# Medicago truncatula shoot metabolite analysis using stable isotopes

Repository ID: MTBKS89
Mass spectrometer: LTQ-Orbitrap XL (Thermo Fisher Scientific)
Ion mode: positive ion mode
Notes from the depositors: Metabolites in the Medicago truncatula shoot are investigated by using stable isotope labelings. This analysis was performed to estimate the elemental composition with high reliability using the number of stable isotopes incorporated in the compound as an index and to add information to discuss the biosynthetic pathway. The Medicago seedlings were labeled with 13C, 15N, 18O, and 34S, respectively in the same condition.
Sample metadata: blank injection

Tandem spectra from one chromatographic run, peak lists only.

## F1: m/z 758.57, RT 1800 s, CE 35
281.19(999) / 282.21(770) / 300.00(338) / 341.32(383)
349.65(388) / 414.58(675) / 428.81(367) / 467.23(337)
502.69(902) / 503.44(459) / 576.18(598) / 588.58(344)
603.27(413) / 647.59(943) / 659.67(350) / 673.90(985)
741.12(449) / 743.41(526)

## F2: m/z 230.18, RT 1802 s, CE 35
148.11(46) / 212.17(999)

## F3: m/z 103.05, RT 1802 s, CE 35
59.95(874) / 81.85(999) / 90.71(541)

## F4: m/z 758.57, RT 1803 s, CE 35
221.07(607) / 281.21(819) / 282.11(922) / 353.05(637)
369.54(507) / 496.65(423) / 502.70(470) / 504.00(645)
575.65(533) / 622.77(421) / 641.29(522) / 647.68(999)
661.30(595) / 691.90(573) / 697.01(816) / 699.58(831)
723.31(494) / 741.17(519)

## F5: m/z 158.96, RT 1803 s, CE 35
72.06(24) / 90.91(146) / 96.89(999) / 106.86(36)
112.96(56) / 114.09(33) / 115.00(195) / 116.90(78)
118.00(94) / 128.98(104) / 131.02(74) / 138.30(35)
140.99(24) / 146.78(33) / 147.59(43) / 149.67(28)

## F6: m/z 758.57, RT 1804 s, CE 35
265.25(404) / 281.24(999) / 355.02(293) / 372.22(332)
404.15(405) / 411.10(449) / 429.03(279) / 503.03(761)
645.67(469) / 658.37(448) / 659.42(323) / 660.46(280)
661.50(303) / 711.93(459) / 712.85(333) / 739.41(751)
740.08(320) / 746.29(519)

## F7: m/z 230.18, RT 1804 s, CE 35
148.17(86) / 189.13(27) / 212.21(999) / 213.17(20)
230.14(23)

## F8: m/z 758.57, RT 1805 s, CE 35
281.26(999) / 299.39(162) / 325.31(224) / 385.98(205)
428.80(263) / 430.11(301) / 479.44(224) / 497.48(161)
502.48(283) / 504.92(202) / 647.33(271) / 654.28(196)
667.70(173) / 691.01(192) / 712.82(276) / 713.48(383)
741.15(439) / 742.74(176)

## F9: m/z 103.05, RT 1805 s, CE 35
59.95(862) / 60.91(22) / 81.84(999) / 90.71(685)
99.65(52)

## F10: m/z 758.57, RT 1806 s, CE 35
281.06(931) / 282.15(456) / 298.74(442) / 415.08(430)
429.07(985) / 442.62(557) / 446.12(450) / 496.54(443)
502.98(999) / 629.61(543) / 647.61(633) / 659.52(696)
660.64(483) / 672.88(529) / 711.00(622) / 711.76(667)
739.36(787) / 741.45(711)

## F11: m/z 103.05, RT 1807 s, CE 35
60.01(919) / 81.80(999) / 82.57(32) / 90.70(478)

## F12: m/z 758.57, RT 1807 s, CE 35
281.26(510) / 282.25(624) / 322.83(188) / 326.30(208)
429.27(228) / 430.01(224) / 496.50(214) / 497.10(152)
503.72(564) / 505.41(160) / 569.03(259) / 574.69(207)
647.58(433) / 663.57(294) / 712.66(284) / 715.41(143)
741.40(999) / 742.00(150)

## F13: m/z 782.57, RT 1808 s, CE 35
393.54(98) / 459.18(97) / 486.83(86) / 497.68(188)
517.38(72) / 527.15(146) / 529.42(89) / 552.10(120)
598.61(138) / 599.75(100) / 613.03(117) / 697.33(370)
701.35(110) / 722.16(67) / 723.32(999) / 741.59(186)
753.55(72) / 764.60(142)

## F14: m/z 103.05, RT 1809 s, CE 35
60.00(835) / 81.84(999) / 90.68(519) / 99.38(27)

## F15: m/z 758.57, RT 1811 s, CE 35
281.18(999) / 282.39(235) / 429.27(384) / 437.91(389)
470.26(206) / 501.95(219) / 503.05(883) / 504.16(252)
539.94(260) / 645.59(205) / 647.00(699) / 661.49(237)
671.90(345) / 699.48(214) / 736.98(412) / 739.39(466)
740.43(370) / 741.25(326)

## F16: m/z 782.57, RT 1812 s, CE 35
341.98(121) / 471.84(81) / 502.42(161) / 521.49(204)
527.30(112) / 562.22(100) / 577.35(123) / 696.74(342)
701.30(144) / 702.08(276) / 707.38(80) / 719.81(133)
721.65(87) / 722.94(466) / 723.59(999) / 732.00(139)
764.43(500) / 774.27(430)

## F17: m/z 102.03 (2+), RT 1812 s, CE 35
60.00(835) / 81.85(999) / 84.93(23) / 90.68(586)
99.82(23) / 111.14(33)

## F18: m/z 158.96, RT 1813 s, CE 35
72.05(30) / 90.99(150) / 96.89(999) / 106.99(39)
108.02(28) / 112.93(78) / 114.12(40) / 115.00(190)
116.95(73) / 117.91(147) / 128.92(111) / 131.03(80)
138.27(60) / 140.91(32) / 147.18(57) / 150.03(33)
156.23(25)

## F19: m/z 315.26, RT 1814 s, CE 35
212.25(999) / 297.26(114)

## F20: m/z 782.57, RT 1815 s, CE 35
292.84(85) / 295.93(117) / 315.24(178) / 364.28(500)
502.58(98) / 520.69(93) / 526.36(111) / 582.46(130)
587.06(89) / 599.82(112) / 666.51(293) / 689.09(261)
697.32(494) / 701.33(150) / 722.90(999) / 723.57(449)
736.19(170) / 764.24(138)

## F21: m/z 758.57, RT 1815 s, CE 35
256.21(324) / 281.27(519) / 282.23(786) / 374.55(999)
502.28(214) / 503.34(317) / 549.75(184) / 601.62(252)
611.45(319) / 647.02(209) / 647.83(273) / 661.27(180)
675.04(403) / 700.07(188) / 713.25(358) / 723.18(327)
724.28(190) / 740.39(171)

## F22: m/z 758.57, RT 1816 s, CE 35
281.24(999) / 282.23(502) / 375.48(455) / 429.06(450)
502.88(780) / 503.99(336) / 603.37(349) / 645.58(323)
646.77(460) / 647.66(448) / 659.63(341) / 694.83(354)
697.39(470) / 711.10(398) / 713.50(416) / 738.90(307)
739.84(422) / 741.51(599)

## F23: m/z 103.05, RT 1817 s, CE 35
59.94(859) / 81.86(999) / 90.68(605) / 99.68(51)

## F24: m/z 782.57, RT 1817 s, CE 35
336.68(93) / 368.35(279) / 411.19(463) / 443.32(574)
520.32(57) / 548.22(90) / 586.58(83) / 599.54(298)
612.09(152) / 634.69(86) / 658.49(54) / 697.01(177)
698.12(109) / 703.50(87) / 722.20(87) / 723.57(999)
746.76(100) / 764.22(253)

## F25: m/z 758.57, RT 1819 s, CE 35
281.11(668) / 298.67(365) / 423.52(528) / 429.06(316)
442.42(268) / 496.46(251) / 503.03(631) / 605.21(218)
647.38(217) / 659.71(791) / 674.16(213) / 693.99(240)
695.93(333) / 697.34(225) / 710.84(428) / 731.19(494)
739.03(412) / 740.29(999)

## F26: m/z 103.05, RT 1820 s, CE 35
59.92(879) / 81.85(999) / 90.80(566) / 99.82(22)

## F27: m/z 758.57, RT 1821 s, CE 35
281.23(999) / 423.61(325) / 429.16(317) / 433.74(256)
502.89(519) / 504.22(351) / 573.03(231) / 603.40(289)
616.73(234) / 647.08(228) / 660.61(362) / 661.54(327)
674.72(343) / 677.71(231) / 711.80(204) / 739.28(634)
740.37(421) / 741.43(400)

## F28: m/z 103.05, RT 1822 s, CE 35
59.89(920) / 81.82(999) / 90.74(593)

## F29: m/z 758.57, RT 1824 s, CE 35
281.07(734) / 429.15(449) / 470.82(599) / 479.95(703)
503.00(999) / 503.95(313) / 537.69(359) / 587.08(536)
618.32(531) / 650.29(400) / 659.53(303) / 660.33(369)
661.87(354) / 674.07(483) / 694.66(549) / 720.64(329)
740.83(622) / 741.59(327)

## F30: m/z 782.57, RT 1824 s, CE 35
279.03(251) / 290.25(220) / 447.69(926) / 460.04(999)
494.50(233) / 500.11(185) / 502.54(300) / 569.94(165)
599.70(600) / 651.62(761) / 684.56(383) / 696.96(523)
713.84(197) / 723.58(839) / 736.55(497) / 749.69(276)
764.25(480) / 765.45(211)

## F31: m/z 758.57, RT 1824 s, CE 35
281.26(688) / 282.19(491) / 341.96(220) / 349.93(300)
411.30(375) / 455.91(299) / 457.56(273) / 502.82(416)
504.03(349) / 533.52(933) / 629.00(327) / 647.50(676)
673.91(238) / 696.11(215) / 699.70(220) / 713.30(999)
740.56(233) / 741.65(347)

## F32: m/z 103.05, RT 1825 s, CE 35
60.00(999) / 81.76(774) / 82.43(20) / 90.67(558)
99.29(21)

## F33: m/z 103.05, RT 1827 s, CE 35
59.94(999) / 81.79(831) / 82.52(41) / 90.72(527)
91.46(21)

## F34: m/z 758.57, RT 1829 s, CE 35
281.15(999) / 341.47(350) / 372.79(268) / 423.99(280)
429.16(361) / 429.98(437) / 435.85(708) / 502.58(423)
503.29(325) / 597.24(282) / 611.84(379) / 647.68(344)
658.73(480) / 681.56(553) / 712.22(357) / 739.16(527)
739.80(816) / 741.56(339)

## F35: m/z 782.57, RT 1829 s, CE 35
466.16(186) / 500.84(274) / 502.41(128) / 507.39(89)
510.32(129) / 553.47(126) / 599.42(128) / 647.76(176)
658.47(89) / 663.62(98) / 684.51(679) / 697.43(724)
701.85(156) / 722.91(123) / 723.60(999) / 734.09(122)
737.03(195) / 749.17(445)

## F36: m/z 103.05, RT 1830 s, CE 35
59.92(999) / 81.81(963) / 82.53(41) / 90.78(589)

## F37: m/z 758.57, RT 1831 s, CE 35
281.20(999) / 355.20(271) / 429.29(408) / 459.55(616)
502.76(445) / 560.34(294) / 576.81(649) / 612.46(294)
645.49(407) / 671.77(368) / 673.30(332) / 674.90(262)
701.59(276) / 712.39(601) / 722.01(344) / 737.23(412)
740.10(487) / 740.83(564)

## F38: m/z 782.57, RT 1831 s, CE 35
344.35(269) / 502.36(202) / 520.01(219) / 534.14(226)
579.04(135) / 599.55(231) / 605.44(123) / 638.12(348)
641.57(128) / 684.66(211) / 694.66(248) / 697.00(212)
698.02(245) / 720.16(343) / 722.33(259) / 723.47(999)
731.12(160) / 738.32(251)

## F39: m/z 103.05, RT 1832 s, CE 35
59.90(999) / 81.83(781) / 85.06(23) / 90.76(628)

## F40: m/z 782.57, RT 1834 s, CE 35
271.87(205) / 365.44(297) / 435.11(110) / 502.60(800)
520.29(437) / 563.81(298) / 599.25(578) / 639.97(166)
652.08(243) / 667.53(440) / 685.18(154) / 694.46(128)
719.31(269) / 722.96(999) / 723.59(518) / 731.01(710)
761.97(270) / 764.31(430)

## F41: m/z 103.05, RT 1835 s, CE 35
60.00(873) / 81.80(999) / 90.72(680) / 99.50(30)

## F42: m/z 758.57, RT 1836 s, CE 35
281.15(999) / 306.48(324) / 363.20(200) / 396.53(253)
429.00(498) / 501.95(223) / 573.70(261) / 611.84(473)
618.84(183) / 646.82(186) / 659.45(359) / 672.77(281)
673.97(193) / 699.02(310) / 712.91(220) / 739.40(229)
740.20(673) / 741.26(396)

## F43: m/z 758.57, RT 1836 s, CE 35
281.20(999) / 282.16(930) / 299.66(524) / 342.14(595)
429.18(535) / 429.80(404) / 478.59(609) / 496.42(839)
503.52(739) / 520.39(305) / 618.64(319) / 647.51(435)
673.63(544) / 712.93(356) / 714.00(360) / 724.25(832)
741.42(976) / 742.67(302)

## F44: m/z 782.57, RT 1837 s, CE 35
303.91(274) / 440.30(100) / 520.70(193) / 523.44(121)
526.28(130) / 599.46(292) / 628.34(143) / 661.97(119)
673.08(82) / 678.22(119) / 681.99(101) / 696.83(220)
719.06(108) / 723.37(999) / 736.86(220) / 739.46(173)
745.57(182) / 764.42(84)

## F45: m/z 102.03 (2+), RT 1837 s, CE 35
59.90(885) / 81.84(999) / 82.51(22) / 90.74(599)
111.11(28)

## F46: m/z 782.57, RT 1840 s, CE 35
502.22(68) / 516.18(352) / 520.22(93) / 567.82(110)
599.67(70) / 615.33(83) / 636.55(75) / 641.61(282)
664.54(196) / 671.51(75) / 697.11(157) / 720.88(142)
722.40(186) / 723.49(999) / 740.54(103) / 761.06(90)
764.41(366) / 780.51(254)

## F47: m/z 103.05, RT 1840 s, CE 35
59.88(908) / 81.81(999) / 90.75(713)

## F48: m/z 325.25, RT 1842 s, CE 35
209.10(32) / 211.24(29) / 227.34(31) / 237.21(77)
247.32(72) / 255.26(145) / 262.37(27) / 265.20(37)
267.29(39) / 272.22(283) / 273.28(235) / 279.22(29)
289.29(39) / 290.29(999) / 291.26(83) / 297.38(27)
307.29(504) / 308.28(232)

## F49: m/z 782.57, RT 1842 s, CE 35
502.44(389) / 520.47(393) / 526.31(116) / 599.80(215)
612.64(179) / 633.22(104) / 638.21(170) / 641.07(121)
670.99(113) / 688.70(67) / 697.25(538) / 718.82(106)
719.70(86) / 722.85(345) / 723.48(999) / 725.45(144)
736.06(270) / 764.54(80)

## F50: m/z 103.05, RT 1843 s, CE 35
59.96(999) / 81.82(961) / 90.71(586) / 99.72(25)

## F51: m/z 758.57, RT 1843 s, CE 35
281.25(882) / 299.05(274) / 341.05(234) / 415.13(282)
429.18(380) / 496.35(308) / 498.50(245) / 502.78(359)
601.02(423) / 645.65(417) / 647.53(299) / 659.42(460)
671.97(245) / 712.00(246) / 721.22(682) / 722.70(417)
739.47(999) / 740.89(268)

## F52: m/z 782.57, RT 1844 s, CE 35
221.69(79) / 256.22(167) / 502.59(287) / 520.59(95)
599.67(107) / 608.66(245) / 641.50(99) / 642.92(107)
645.58(254) / 670.78(155) / 684.73(125) / 697.57(76)
723.24(999) / 735.50(113) / 742.46(79) / 748.50(78)
764.25(85) / 768.44(90)

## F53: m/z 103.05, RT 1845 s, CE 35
59.12(21) / 59.90(999) / 81.80(892) / 82.52(43)
90.75(451)

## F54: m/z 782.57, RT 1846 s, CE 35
384.08(167) / 411.12(142) / 455.33(217) / 520.48(258)
540.66(140) / 599.51(173) / 645.86(232) / 657.96(110)
666.47(103) / 670.27(235) / 696.75(200) / 704.63(197)
708.10(251) / 719.45(194) / 723.45(999) / 736.12(308)
764.49(652) / 765.36(164)

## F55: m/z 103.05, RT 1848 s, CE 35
59.94(828) / 81.81(999) / 82.55(38) / 90.68(590)
99.48(22)

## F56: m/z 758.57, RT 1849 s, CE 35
250.15(361) / 281.13(806) / 282.31(999) / 298.56(422)
355.09(687) / 465.09(589) / 470.43(406) / 480.22(324)
502.87(521) / 503.94(494) / 647.56(670) / 659.52(671)
661.61(784) / 672.98(378) / 674.23(624) / 709.37(341)
712.83(489) / 723.10(433)

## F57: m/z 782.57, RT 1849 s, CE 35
377.04(142) / 463.87(136) / 500.14(206) / 502.59(361)
520.55(393) / 526.44(172) / 536.48(193) / 599.08(511)
611.97(145) / 650.89(187) / 654.49(195) / 671.57(315)
696.57(412) / 723.52(999) / 735.87(398) / 736.56(172)
740.08(207) / 764.52(274)

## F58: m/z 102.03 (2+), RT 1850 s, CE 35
59.91(847) / 81.81(999) / 82.56(47) / 90.73(565)
111.23(23)

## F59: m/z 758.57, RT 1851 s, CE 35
281.20(999) / 282.19(413) / 298.74(365) / 385.23(300)
437.03(366) / 502.32(354) / 503.19(323) / 609.58(421)
645.72(492) / 647.46(732) / 659.45(589) / 674.07(345)
710.87(336) / 712.80(383) / 722.76(427) / 738.42(618)
739.31(665) / 740.44(639)

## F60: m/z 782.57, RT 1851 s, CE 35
259.28(188) / 496.74(89) / 500.20(70) / 501.99(131)
503.71(80) / 520.63(126) / 568.17(238) / 649.57(140)
696.52(152) / 697.63(207) / 719.64(287) / 723.16(999)
723.77(248) / 728.29(137) / 745.70(194) / 746.38(66)
760.97(211) / 764.21(171)

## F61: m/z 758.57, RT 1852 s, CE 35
281.46(228) / 282.17(365) / 328.41(171) / 429.20(198)
430.08(184) / 502.97(409) / 575.56(278) / 611.68(252)
612.54(277) / 618.88(329) / 646.51(197) / 647.66(999)
661.73(180) / 673.21(316) / 673.88(392) / 723.36(198)
738.67(203) / 741.34(215)

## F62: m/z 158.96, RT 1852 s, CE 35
90.98(125) / 96.99(999) / 107.00(36) / 112.97(75)
114.09(45) / 114.99(200) / 117.01(76) / 118.00(130)
128.86(126) / 131.03(53) / 138.18(77) / 140.96(36)
147.34(62)

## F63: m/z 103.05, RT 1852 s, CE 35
59.99(919) / 81.81(999) / 90.35(173) / 90.95(444)
91.57(24) / 99.96(23)

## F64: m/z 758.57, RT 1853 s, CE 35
281.26(999) / 365.47(486) / 461.72(492) / 475.91(483)
480.14(375) / 502.38(567) / 503.23(549) / 642.45(441)
645.69(278) / 659.37(478) / 672.14(289) / 673.17(438)
710.85(351) / 723.38(284) / 738.62(281) / 739.65(981)
740.52(275) / 741.50(288)

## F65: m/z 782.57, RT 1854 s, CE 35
345.08(310) / 394.02(380) / 403.17(329) / 489.71(324)
502.25(270) / 505.68(280) / 544.06(539) / 598.45(474)
599.56(704) / 623.11(584) / 626.69(260) / 634.40(554)
696.78(935) / 723.65(999) / 736.08(236) / 747.01(770)
749.99(364) / 763.65(369)

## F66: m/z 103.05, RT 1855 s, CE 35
59.97(886) / 81.75(999) / 82.43(27) / 90.77(616)

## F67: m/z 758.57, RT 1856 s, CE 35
265.26(442) / 281.30(999) / 282.09(449) / 341.21(426)
429.19(610) / 470.14(421) / 496.56(649) / 502.99(500)
647.76(813) / 659.47(515) / 660.62(672) / 661.51(598)
694.29(743) / 694.95(475) / 711.56(600) / 739.28(956)
740.54(589) / 741.33(599)

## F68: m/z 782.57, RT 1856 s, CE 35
405.46(76) / 503.44(69) / 520.38(152) / 523.85(71)
590.58(80) / 599.56(86) / 648.91(116) / 670.20(69)
684.38(106) / 694.46(64) / 697.55(68) / 718.72(124)
722.51(171) / 723.49(999) / 725.50(66) / 736.26(120)
736.87(73) / 773.32(169)

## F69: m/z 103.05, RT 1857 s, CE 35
59.99(999) / 81.79(979) / 82.47(24) / 90.70(455)
99.78(33)

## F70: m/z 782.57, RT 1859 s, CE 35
405.99(116) / 487.05(124) / 494.50(153) / 520.47(224)
526.59(188) / 597.50(211) / 599.47(125) / 658.40(94)
670.85(90) / 696.79(278) / 697.56(115) / 708.18(149)
719.37(89) / 722.50(103) / 723.54(999) / 736.39(138)
746.48(139) / 764.52(368)

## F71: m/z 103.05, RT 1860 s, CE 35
59.93(999) / 81.85(874) / 90.79(443)

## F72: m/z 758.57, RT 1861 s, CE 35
281.22(999) / 282.43(227) / 299.00(220) / 502.73(508)
585.14(217) / 645.58(324) / 646.62(263) / 647.62(280)
657.59(248) / 694.99(193) / 710.52(215) / 711.25(236)
712.63(210) / 723.56(306) / 739.17(547) / 740.09(323)
741.19(322) / 743.35(275)

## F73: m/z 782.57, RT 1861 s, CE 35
403.33(68) / 405.57(95) / 438.04(112) / 469.27(71)
502.22(283) / 520.52(439) / 524.32(110) / 539.65(65)
559.96(173) / 581.90(173) / 599.36(65) / 648.47(126)
664.36(331) / 666.63(86) / 697.68(97) / 723.27(999)
735.40(116) / 736.88(84)

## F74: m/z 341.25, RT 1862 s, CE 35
109.12(21) / 121.12(24) / 135.16(24) / 149.21(23)
245.30(23) / 247.26(34) / 295.33(23) / 305.12(20)
323.31(999) / 341.15(35)
